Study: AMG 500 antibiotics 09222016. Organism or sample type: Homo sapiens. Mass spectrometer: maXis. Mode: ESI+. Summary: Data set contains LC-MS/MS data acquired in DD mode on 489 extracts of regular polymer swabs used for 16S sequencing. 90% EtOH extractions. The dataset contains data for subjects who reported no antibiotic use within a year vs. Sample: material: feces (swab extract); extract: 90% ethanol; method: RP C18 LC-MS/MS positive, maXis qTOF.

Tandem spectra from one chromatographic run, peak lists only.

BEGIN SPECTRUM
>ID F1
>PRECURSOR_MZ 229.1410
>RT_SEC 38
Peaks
229.142 = 100
181.949 = 24
186.958 = 16
217.999 = 12
207.004 = 12
142.966 = 10
113.961 = 10
118.947 = 8
122.995 = 8
121.108 = 7
163.947 = 7
86.069 = 7
192.064 = 7
153.959 = 7
204.962 = 7
133.057 = 7
147.021 = 7
148.972 = 7
189.042 = 7
221.067 = 7
135.940 = 6
145.929 = 6
155.102 = 6
90.946 = 6
193.124 = 6
146.952 = 5
204.996 = 5
115.978 = 4
END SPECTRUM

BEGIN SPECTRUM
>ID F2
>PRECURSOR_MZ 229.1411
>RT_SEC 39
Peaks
229.142 = 100
181.952 = 11
159.973 = 10
204.963 = 7
141.957 = 7
114.979 = 6
146.961 = 5
163.940 = 5
131.974 = 4
176.982 = 4
135.946 = 4
187.960 = 4
106.072 = 4
128.887 = 4
159.952 = 4
169.121 = 4
153.955 = 4
97.968 = 4
143.071 = 3
146.928 = 3
206.006 = 3
159.095 = 3
181.921 = 3
90.946 = 2
181.803 = 2
205.000 = 2
182.030 = 2
END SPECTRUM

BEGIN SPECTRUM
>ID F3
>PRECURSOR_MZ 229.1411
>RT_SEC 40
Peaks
229.141 = 100
181.948 = 26
204.965 = 14
186.962 = 10
163.939 = 7
136.951 = 6
141.962 = 6
114.970 = 6
159.966 = 5
135.947 = 5
131.974 = 4
175.111 = 4
204.998 = 3
130.969 = 3
211.094 = 3
145.924 = 3
151.114 = 3
142.956 = 3
85.065 = 2
141.990 = 2
227.105 = 2
154.954 = 2
117.969 = 2
146.111 = 2
205.968 = 2
212.122 = 2
140.982 = 2
146.945 = 2
END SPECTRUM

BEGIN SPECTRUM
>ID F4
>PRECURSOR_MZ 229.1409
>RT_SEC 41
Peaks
229.141 = 100
136.951 = 21
204.968 = 16
181.951 = 16
113.962 = 12
91.955 = 9
142.965 = 9
128.946 = 8
114.970 = 8
158.098 = 8
146.969 = 7
108.961 = 7
154.967 = 6
182.982 = 6
186.959 = 5
163.939 = 5
135.006 = 5
181.981 = 5
130.999 = 5
186.994 = 5
91.055 = 4
156.981 = 4
90.951 = 4
118.944 = 4
120.951 = 4
119.952 = 4
163.024 = 3
185.934 = 3
END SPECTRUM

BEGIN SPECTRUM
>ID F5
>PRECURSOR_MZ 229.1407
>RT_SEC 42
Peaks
229.140 = 100
181.952 = 15
186.957 = 11
204.963 = 11
146.962 = 8
168.076 = 5
145.931 = 4
163.942 = 4
118.940 = 4
213.921 = 4
132.090 = 4
142.973 = 4
152.953 = 4
88.047 = 4
130.063 = 4
137.988 = 4
105.937 = 3
113.961 = 3
105.071 = 3
193.984 = 3
128.950 = 3
184.108 = 3
205.005 = 3
200.801 = 1
END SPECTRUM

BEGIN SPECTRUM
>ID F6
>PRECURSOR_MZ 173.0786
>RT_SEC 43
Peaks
173.077 = 100
137.056 = 26
150.990 = 19
148.980 = 18
149.964 = 17
151.015 = 14
131.927 = 13
155.975 = 13
164.927 = 13
154.988 = 12
150.015 = 11
125.961 = 10
END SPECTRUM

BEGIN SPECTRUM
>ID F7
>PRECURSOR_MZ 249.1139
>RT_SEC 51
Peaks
249.111 = 100
145.021 = 19
189.043 = 18
227.103 = 15
165.018 = 14
219.937 = 13
231.046 = 12
137.135 = 11
229.759 = 11
108.960 = 9
230.275 = 8
207.061 = 8
215.137 = 7
END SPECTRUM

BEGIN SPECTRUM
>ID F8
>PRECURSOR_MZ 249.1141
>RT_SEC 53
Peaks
249.114 = 100
233.071 = 16
189.040 = 16
138.986 = 15
178.064 = 14
120.962 = 12
181.045 = 11
183.077 = 11
146.023 = 9
227.958 = 8
174.098 = 7
197.848 = 6
221.064 = 6
227.108 = 5
204.996 = 5
141.956 = 4
END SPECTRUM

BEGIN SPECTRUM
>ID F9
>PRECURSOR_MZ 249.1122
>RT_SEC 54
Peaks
161.067 = 100
227.107 = 76
97.028 = 71
208.938 = 71
220.004 = 67
191.033 = 59
203.984 = 52
203.937 = 48
177.990 = 41
206.914 = 21
END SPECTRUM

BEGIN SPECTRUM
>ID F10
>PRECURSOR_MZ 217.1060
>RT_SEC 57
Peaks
217.105 = 100
173.078 = 8
109.100 = 6
147.945 = 6
193.016 = 6
172.958 = 6
188.077 = 6
207.086 = 6
143.071 = 5
151.940 = 5
192.972 = 5
116.069 = 5
84.080 = 5
191.005 = 4
215.135 = 4
185.914 = 3
END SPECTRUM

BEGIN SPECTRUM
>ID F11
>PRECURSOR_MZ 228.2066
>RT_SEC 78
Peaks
181.949 = 100
186.960 = 32
159.970 = 21
155.083 = 15
204.962 = 15
183.065 = 14
120.979 = 13
114.973 = 12
119.948 = 12
205.967 = 12
113.963 = 11
191.034 = 11
168.970 = 9
163.965 = 8
116.973 = 8
117.977 = 8
169.080 = 8
115.957 = 6
END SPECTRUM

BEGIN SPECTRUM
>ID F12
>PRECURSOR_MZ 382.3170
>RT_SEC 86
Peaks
183.148 = 100
156.136 = 40
184.155 = 11
220.134 = 8
293.193 = 8
242.030 = 5
175.082 = 5
323.157 = 5
189.078 = 5
99.065 = 5
251.846 = 5
155.028 = 4
194.080 = 4
205.138 = 4
321.135 = 4
322.276 = 4
252.139 = 4
293.148 = 4
258.222 = 4
359.866 = 4
291.118 = 3
335.152 = 3
322.874 = 3
331.858 = 3
163.022 = 3
380.220 = 3
259.015 = 3
322.213 = 3
END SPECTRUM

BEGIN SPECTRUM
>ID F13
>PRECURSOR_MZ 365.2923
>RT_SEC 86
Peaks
183.147 = 100
156.137 = 48
184.150 = 14
85.066 = 9
158.856 = 6
186.103 = 6
237.031 = 5
337.206 = 5
268.857 = 5
114.991 = 5
181.076 = 5
219.884 = 5
317.380 = 4
323.873 = 4
301.156 = 4
319.205 = 4
157.015 = 4
328.954 = 4
295.912 = 4
321.046 = 4
363.155 = 4
157.139 = 3
286.958 = 3
336.188 = 3
228.173 = 3
334.870 = 3
155.985 = 3
156.810 = 3
END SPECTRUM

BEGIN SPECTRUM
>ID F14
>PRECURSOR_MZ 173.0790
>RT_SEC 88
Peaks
150.077 = 100
173.078 = 95
84.959 = 50
145.074 = 42
148.978 = 37
122.017 = 31
150.012 = 27
149.945 = 24
136.071 = 22
161.080 = 20
152.077 = 19
159.085 = 19
116.000 = 18
147.071 = 17
97.992 = 16
157.036 = 14
164.984 = 13
108.915 = 13
156.135 = 13
167.945 = 12
90.903 = 7
END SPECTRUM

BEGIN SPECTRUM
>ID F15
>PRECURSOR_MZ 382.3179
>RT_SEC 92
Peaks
183.149 = 100
156.139 = 31
293.194 = 15
184.153 = 11
279.689 = 7
211.140 = 4
95.086 = 4
294.947 = 4
157.083 = 3
212.045 = 3
158.926 = 3
306.143 = 3
182.096 = 3
256.078 = 3
215.024 = 3
240.873 = 3
247.086 = 3
295.094 = 3
329.194 = 3
200.171 = 2
331.216 = 2
248.121 = 2
334.884 = 2
367.228 = 2
132.998 = 2
380.233 = 2
116.078 = 2
189.078 = 2
END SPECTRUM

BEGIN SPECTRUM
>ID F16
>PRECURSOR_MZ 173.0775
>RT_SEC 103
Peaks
173.080 = 100
149.939 = 33
155.099 = 22
148.977 = 20
151.019 = 20
122.018 = 17
161.082 = 17
142.969 = 16
97.991 = 15
150.012 = 5
END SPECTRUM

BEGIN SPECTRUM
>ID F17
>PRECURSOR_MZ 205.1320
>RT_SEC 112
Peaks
205.134 = 100
178.122 = 15
196.129 = 13
132.954 = 7
142.961 = 5
114.966 = 5
186.924 = 3
END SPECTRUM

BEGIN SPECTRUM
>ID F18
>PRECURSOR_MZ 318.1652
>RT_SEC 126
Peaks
318.167 = 100
137.967 = 25
144.082 = 25
115.982 = 21
143.073 = 20
256.906 = 20
229.020 = 18
89.059 = 17
90.978 = 17
266.855 = 16
316.158 = 15
161.995 = 11
211.073 = 10
102.971 = 9
266.907 = 9
273.880 = 8
END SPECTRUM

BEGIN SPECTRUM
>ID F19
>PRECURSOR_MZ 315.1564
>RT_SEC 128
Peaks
315.152 = 100
105.034 = 22
181.036 = 21
291.895 = 19
123.118 = 18
183.079 = 17
116.929 = 17
193.052 = 16
251.087 = 15
219.930 = 14
243.086 = 14
174.897 = 14
268.106 = 14
193.038 = 13
89.059 = 12
277.066 = 11
201.081 = 10
293.894 = 9
229.878 = 8
278.887 = 6
END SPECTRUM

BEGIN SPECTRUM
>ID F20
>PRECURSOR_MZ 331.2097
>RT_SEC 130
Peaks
331.210 = 100
227.202 = 10
192.025 = 10
251.075 = 10
227.962 = 9
258.176 = 9
97.099 = 8
100.113 = 8
207.040 = 8
138.034 = 8
255.869 = 8
175.907 = 8
201.960 = 8
147.042 = 7
313.880 = 7
282.860 = 7
306.886 = 7
84.957 = 6
283.909 = 6
89.058 = 6
151.146 = 5
268.036 = 5
147.973 = 5
305.806 = 4
291.053 = 4
301.171 = 4
329.044 = 4
END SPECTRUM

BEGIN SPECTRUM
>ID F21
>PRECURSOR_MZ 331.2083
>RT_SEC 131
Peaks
331.209 = 100
89.063 = 27
289.901 = 12
305.038 = 12
142.011 = 11
263.896 = 11
84.080 = 11
275.866 = 11
253.077 = 10
173.084 = 9
187.086 = 9
329.169 = 8
275.048 = 8
300.928 = 8
150.097 = 7
312.278 = 7
307.959 = 7
284.180 = 6
285.112 = 6
140.147 = 6
303.864 = 6
193.035 = 5
203.082 = 5
89.110 = 5
302.355 = 5
END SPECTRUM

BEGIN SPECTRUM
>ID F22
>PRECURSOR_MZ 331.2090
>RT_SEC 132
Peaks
331.209 = 100
307.666 = 8
289.948 = 7
89.062 = 6
163.005 = 6
329.214 = 5
84.080 = 5
251.080 = 5
270.858 = 5
283.845 = 5
171.153 = 5
221.849 = 4
281.925 = 4
307.005 = 4
309.868 = 4
157.097 = 3
305.901 = 3
END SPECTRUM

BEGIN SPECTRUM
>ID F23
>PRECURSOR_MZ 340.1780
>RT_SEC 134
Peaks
340.179 = 100
89.061 = 9
133.088 = 8
196.084 = 8
144.077 = 7
148.108 = 5
338.106 = 5
101.060 = 4
176.977 = 4
279.900 = 4
222.064 = 4
197.065 = 4
303.890 = 4
83.083 = 4
284.887 = 4
303.101 = 4
177.111 = 4
303.371 = 4
318.202 = 4
193.119 = 4
204.942 = 4
253.071 = 3
277.246 = 3
189.872 = 3
146.190 = 3
121.060 = 2
265.157 = 2
331.212 = 1
END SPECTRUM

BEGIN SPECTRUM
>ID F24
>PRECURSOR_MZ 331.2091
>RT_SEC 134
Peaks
331.209 = 100
89.059 = 31
144.077 = 18
210.115 = 9
151.022 = 9
131.069 = 7
140.915 = 7
143.108 = 7
283.879 = 7
79.051 = 7
95.049 = 6
133.084 = 6
249.774 = 6
107.067 = 6
198.114 = 6
264.143 = 6
288.872 = 5
328.940 = 5
285.026 = 5
248.886 = 4
279.942 = 4
313.864 = 4
262.920 = 4
329.257 = 4
328.203 = 4
264.067 = 3
87.041 = 3
289.033 = 3
END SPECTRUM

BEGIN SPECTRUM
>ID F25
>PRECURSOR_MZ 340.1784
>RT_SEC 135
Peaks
340.180 = 100
89.059 = 7
133.087 = 5
338.192 = 5
206.089 = 4
164.104 = 4
122.065 = 4
124.080 = 3
151.018 = 3
166.079 = 3
198.078 = 3
80.054 = 3
228.038 = 3
304.380 = 3
338.047 = 3
252.083 = 3
258.898 = 3
268.261 = 3
239.146 = 3
281.088 = 3
293.065 = 3
165.066 = 3
295.845 = 3
280.229 = 2
291.869 = 2
301.001 = 2
338.242 = 2
207.054 = 2
END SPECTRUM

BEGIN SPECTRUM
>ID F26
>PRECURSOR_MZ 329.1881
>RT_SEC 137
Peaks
89.060 = 100
133.085 = 94
177.111 = 57
263.901 = 37
306.052 = 31
326.155 = 26
84.087 = 25
159.120 = 25
159.972 = 21
123.003 = 21
217.103 = 21
274.004 = 21
98.975 = 20
124.084 = 20
206.956 = 19
207.032 = 19
327.161 = 18
209.118 = 16
301.165 = 16
327.214 = 16
243.048 = 16
136.952 = 14
170.949 = 14
201.119 = 14
237.106 = 13
286.941 = 13
135.093 = 13
306.018 = 13
END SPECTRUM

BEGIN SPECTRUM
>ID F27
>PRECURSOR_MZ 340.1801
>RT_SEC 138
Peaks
340.180 = 100
89.061 = 13
133.084 = 7
338.172 = 6
134.088 = 4
177.116 = 3
259.157 = 3
80.055 = 3
338.663 = 2
144.074 = 2
172.956 = 2
98.980 = 2
315.872 = 2
145.079 = 2
86.096 = 2
181.035 = 2
189.106 = 2
269.867 = 2
338.119 = 2
124.068 = 2
188.103 = 2
205.020 = 2
203.101 = 2
242.954 = 2
279.166 = 2
206.830 = 1
284.957 = 1
192.957 = 1
END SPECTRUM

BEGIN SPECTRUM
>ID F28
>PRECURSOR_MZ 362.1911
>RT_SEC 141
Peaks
362.192 = 100
89.056 = 10
133.084 = 5
359.685 = 4
251.079 = 4
90.058 = 3
107.070 = 3
173.077 = 2
177.107 = 2
293.852 = 2
132.099 = 2
109.051 = 2
144.079 = 2
287.116 = 2
166.088 = 2
360.685 = 2
123.043 = 2
208.052 = 2
360.184 = 2
155.071 = 2
289.044 = 2
124.082 = 2
285.194 = 2
348.804 = 2
189.107 = 1
211.025 = 1
290.182 = 1
331.116 = 1
END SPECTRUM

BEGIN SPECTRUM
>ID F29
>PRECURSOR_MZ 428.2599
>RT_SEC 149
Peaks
89.059 = 100
133.085 = 75
177.111 = 33
102.066 = 24
166.090 = 13
124.080 = 12
144.077 = 11
107.072 = 11
146.092 = 10
80.054 = 8
155.100 = 8
425.722 = 8
111.074 = 6
131.066 = 5
235.097 = 5
199.124 = 5
178.114 = 5
134.088 = 5
87.046 = 4
225.074 = 4
406.185 = 4
179.117 = 4
113.061 = 4
299.179 = 4
232.128 = 3
251.166 = 3
130.070 = 3
188.100 = 3
END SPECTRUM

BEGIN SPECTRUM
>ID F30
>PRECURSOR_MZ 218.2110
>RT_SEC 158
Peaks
218.213 = 100
156.172 = 17
87.042 = 8
90.062 = 6
157.179 = 6
211.207 = 5
86.098 = 5
126.970 = 5
117.051 = 5
164.111 = 4
128.058 = 4
130.061 = 3
END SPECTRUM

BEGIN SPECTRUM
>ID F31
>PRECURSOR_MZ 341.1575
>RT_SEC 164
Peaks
341.156 = 100
339.185 = 18
231.946 = 17
205.053 = 14
217.097 = 14
225.222 = 14
339.161 = 13
193.053 = 13
113.093 = 12
164.107 = 12
189.095 = 12
247.148 = 12
163.095 = 11
208.965 = 11
141.127 = 11
166.945 = 11
221.114 = 10
277.214 = 10
331.204 = 10
163.069 = 10
285.156 = 10
312.894 = 10
339.216 = 10
117.064 = 10
210.900 = 10
258.223 = 10
166.107 = 9
256.124 = 9
END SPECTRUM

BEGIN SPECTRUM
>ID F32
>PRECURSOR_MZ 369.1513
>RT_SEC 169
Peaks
367.135 = 100
309.126 = 53
123.081 = 37
249.109 = 23
155.131 = 20
201.169 = 18
367.033 = 18
189.091 = 18
175.136 = 16
129.052 = 15
177.118 = 15
192.013 = 15
251.161 = 15
367.260 = 15
212.096 = 14
290.123 = 14
307.145 = 14
171.077 = 14
209.136 = 14
134.904 = 13
227.131 = 12
351.224 = 12
108.079 = 12
221.111 = 12
217.121 = 11
255.154 = 11
308.135 = 11
219.055 = 11
END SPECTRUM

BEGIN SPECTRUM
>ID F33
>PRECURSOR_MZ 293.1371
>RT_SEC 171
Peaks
293.138 = 100
233.114 = 36
151.113 = 17
291.197 = 17
197.154 = 13
211.135 = 12
243.147 = 12
95.069 = 11
166.090 = 11
137.097 = 11
204.135 = 9
261.048 = 9
79.053 = 8
167.109 = 8
190.157 = 6
182.124 = 6
234.120 = 6
259.191 = 5
END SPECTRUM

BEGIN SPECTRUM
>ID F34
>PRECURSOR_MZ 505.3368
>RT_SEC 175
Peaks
505.336 = 100
503.320 = 27
215.125 = 2
89.057 = 2
155.068 = 2
119.091 = 2
271.142 = 2
221.136 = 2
157.069 = 2
171.066 = 1
350.092 = 1
93.072 = 1
133.085 = 1
467.289 = 1
109.102 = 1
387.456 = 1
226.176 = 1
284.941 = 1
375.160 = 1
168.117 = 1
286.137 = 1
137.090 = 1
163.150 = 1
170.091 = 1
288.788 = 1
233.169 = 1
327.262 = 1
88.076 = 1
END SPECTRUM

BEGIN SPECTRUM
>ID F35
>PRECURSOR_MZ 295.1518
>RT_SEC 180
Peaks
295.148 = 100
235.133 = 40
293.171 = 27
151.093 = 24
95.086 = 23
113.056 = 23
149.135 = 21
156.089 = 21
293.136 = 20
236.148 = 19
216.140 = 19
145.103 = 17
177.049 = 17
159.113 = 15
151.116 = 15
253.125 = 15
130.088 = 14
137.094 = 14
237.110 = 12
133.083 = 11
195.104 = 11
276.208 = 10
148.129 = 10
149.096 = 9
151.179 = 7
END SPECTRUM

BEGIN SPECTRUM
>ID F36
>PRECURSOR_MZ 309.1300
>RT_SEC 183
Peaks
309.128 = 100
125.096 = 29
249.111 = 17
227.133 = 16
247.891 = 12
252.101 = 11
220.170 = 11
220.149 = 10
225.151 = 8
81.066 = 8
145.095 = 8
159.114 = 7
112.081 = 7
95.087 = 7
133.103 = 7
107.085 = 6
228.125 = 6
134.990 = 6
212.231 = 5
273.942 = 5
289.223 = 4
235.065 = 4
302.194 = 4
257.096 = 3
END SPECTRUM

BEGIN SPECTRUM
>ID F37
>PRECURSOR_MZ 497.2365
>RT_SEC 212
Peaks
497.235 = 100
495.258 = 55
437.219 = 12
435.234 = 10
175.144 = 7
119.083 = 6
133.102 = 6
438.223 = 6
81.071 = 5
91.055 = 5
257.192 = 4
315.191 = 4
147.115 = 4
317.172 = 4
377.188 = 4
375.221 = 3
105.042 = 3
494.238 = 2
79.053 = 2
436.219 = 2
105.071 = 2
101.064 = 2
295.328 = 2
450.140 = 2
255.176 = 2
89.056 = 2
97.065 = 2
155.137 = 2
END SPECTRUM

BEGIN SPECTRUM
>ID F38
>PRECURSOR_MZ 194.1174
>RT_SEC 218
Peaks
194.115 = 100
179.094 = 44
166.087 = 42
135.039 = 39
134.060 = 39
150.061 = 26
151.064 = 20
99.081 = 16
89.057 = 15
107.048 = 14
75.889 = 13
122.097 = 11
149.097 = 10
178.069 = 5
END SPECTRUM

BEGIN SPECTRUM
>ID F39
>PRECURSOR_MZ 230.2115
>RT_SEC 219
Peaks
230.213 = 100
202.217 = 45
212.199 = 19
119.088 = 2
203.216 = 2
184.214 = 2
184.194 = 2
169.155 = 1
END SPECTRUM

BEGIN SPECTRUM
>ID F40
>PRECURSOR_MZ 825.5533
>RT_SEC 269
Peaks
825.553 = 100
823.406 = 6
89.058 = 2
821.603 = 1
177.114 = 1
325.271 = 1
133.084 = 1
643.353 = 1
107.068 = 1
523.308 = 1
644.353 = 1
822.601 = 1
583.330 = 1
115.057 = 1
175.149 = 1
703.375 = 1
645.351 = 1
END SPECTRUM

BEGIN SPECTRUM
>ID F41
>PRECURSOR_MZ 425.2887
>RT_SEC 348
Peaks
425.288 = 100
91.055 = 4
309.236 = 4
177.092 = 3
135.118 = 3
335.176 = 3
152.090 = 2
107.084 = 2
172.136 = 2
307.194 = 2
405.323 = 2
225.023 = 2
423.264 = 1
END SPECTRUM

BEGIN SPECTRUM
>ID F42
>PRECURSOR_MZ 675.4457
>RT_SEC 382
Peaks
675.449 = 100
673.452 = 81
117.090 = 5
175.132 = 4
99.080 = 4
186.119 = 4
177.119 = 3
311.292 = 3
312.302 = 3
176.793 = 3
615.420 = 3
137.107 = 3
567.325 = 2
603.406 = 2
672.556 = 2
118.087 = 2
125.095 = 2
494.440 = 2
672.472 = 2
363.162 = 2
364.160 = 2
378.282 = 2
617.455 = 2
108.067 = 2
119.077 = 2
253.210 = 2
437.337 = 2
444.770 = 2
END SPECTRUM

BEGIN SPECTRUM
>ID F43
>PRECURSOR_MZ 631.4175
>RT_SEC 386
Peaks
631.417 = 100
629.420 = 32
571.413 = 2
568.414 = 2
154.087 = 2
569.428 = 2
117.094 = 1
311.299 = 1
384.446 = 1
615.862 = 1
312.309 = 1
363.158 = 1
434.310 = 1
585.402 = 1
133.087 = 1
233.178 = 1
255.171 = 1
87.041 = 1
193.148 = 1
115.065 = 1
129.055 = 1
290.209 = 1
182.072 = 1
298.141 = 1
395.324 = 1
629.636 = 1
482.408 = 1
207.007 = 1
END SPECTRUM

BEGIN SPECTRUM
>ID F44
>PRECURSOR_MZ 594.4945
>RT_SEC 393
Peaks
311.297 = 100
594.496 = 88
312.303 = 24
549.435 = 11
591.413 = 9
592.387 = 6
592.419 = 5
89.061 = 5
133.088 = 4
552.465 = 4
355.313 = 4
575.476 = 4
97.105 = 4
192.127 = 4
117.093 = 3
103.032 = 3
304.193 = 3
177.034 = 3
234.105 = 3
310.738 = 3
400.253 = 3
145.098 = 3
230.072 = 3
87.043 = 3
205.065 = 3
350.159 = 3
549.381 = 3
418.057 = 3
END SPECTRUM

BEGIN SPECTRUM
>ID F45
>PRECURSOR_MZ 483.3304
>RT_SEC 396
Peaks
483.330 = 100
481.353 = 17
93.070 = 9
465.296 = 5
95.087 = 5
213.116 = 5
353.232 = 5
124.998 = 4
133.099 = 4
480.474 = 4
481.278 = 4
177.090 = 4
296.147 = 4
239.087 = 4
239.152 = 4
303.297 = 4
207.207 = 3
212.242 = 3
203.183 = 3
429.198 = 3
345.126 = 3
282.129 = 3
362.353 = 3
333.320 = 3
383.299 = 3
223.094 = 2
475.805 = 2
END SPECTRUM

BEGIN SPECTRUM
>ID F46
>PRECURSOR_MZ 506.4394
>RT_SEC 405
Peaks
311.291 = 100
312.300 = 21
506.435 = 21
199.139 = 19
83.089 = 15
215.184 = 15
293.237 = 14
283.252 = 11
469.398 = 11
245.226 = 11
192.091 = 10
165.093 = 10
461.377 = 9
241.119 = 9
445.394 = 9
504.292 = 9
280.941 = 8
445.317 = 8
159.193 = 7
490.395 = 7
479.337 = 6
503.282 = 5
END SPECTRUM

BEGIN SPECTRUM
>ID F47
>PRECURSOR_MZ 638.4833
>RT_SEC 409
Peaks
311.294 = 100
312.296 = 19
638.484 = 19
577.456 = 6
465.327 = 4
578.473 = 3
269.147 = 3
313.304 = 3
223.142 = 2
139.123 = 2
END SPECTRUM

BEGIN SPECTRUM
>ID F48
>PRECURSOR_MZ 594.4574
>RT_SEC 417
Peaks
311.294 = 100
312.297 = 19
594.455 = 11
313.307 = 3
87.044 = 3
553.405 = 3
END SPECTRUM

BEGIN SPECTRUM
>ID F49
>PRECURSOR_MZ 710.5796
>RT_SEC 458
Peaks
367.358 = 100
368.360 = 24
117.090 = 15
710.576 = 15
414.305 = 14
175.133 = 9
693.555 = 8
99.080 = 7
694.546 = 7
115.076 = 7
108.085 = 7
233.175 = 6
101.097 = 5
133.085 = 5
321.253 = 5
215.176 = 4
89.061 = 4
232.172 = 4
411.384 = 4
694.601 = 4
177.115 = 3
178.121 = 3
375.199 = 3
179.031 = 3
196.061 = 3
415.334 = 3
113.131 = 3
161.132 = 3
END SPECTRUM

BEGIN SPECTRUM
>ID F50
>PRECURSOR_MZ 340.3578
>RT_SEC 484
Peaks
340.360 = 100
338.341 = 20
81.068 = 11
97.060 = 11
102.090 = 9
89.080 = 9
284.788 = 9
97.107 = 9
111.081 = 9
332.127 = 9
321.311 = 8
88.073 = 7
186.189 = 6
82.063 = 5
158.033 = 5
228.230 = 4
153.124 = 4
243.210 = 3
107.083 = 3
284.283 = 3
END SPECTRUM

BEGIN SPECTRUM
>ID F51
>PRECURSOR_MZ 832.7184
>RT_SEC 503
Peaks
832.721 = 100
311.293 = 23
829.645 = 14
283.263 = 13
830.642 = 12
399.367 = 10
549.248 = 9
117.090 = 8
284.266 = 7
108.087 = 7
550.259 = 6
551.271 = 5
175.133 = 5
115.078 = 4
166.126 = 4
233.175 = 4
477.228 = 4
99.084 = 4
829.539 = 3
286.254 = 3
101.095 = 3
89.061 = 3
476.214 = 3
87.046 = 3
239.148 = 3
313.308 = 3
311.198 = 3
828.535 = 2
END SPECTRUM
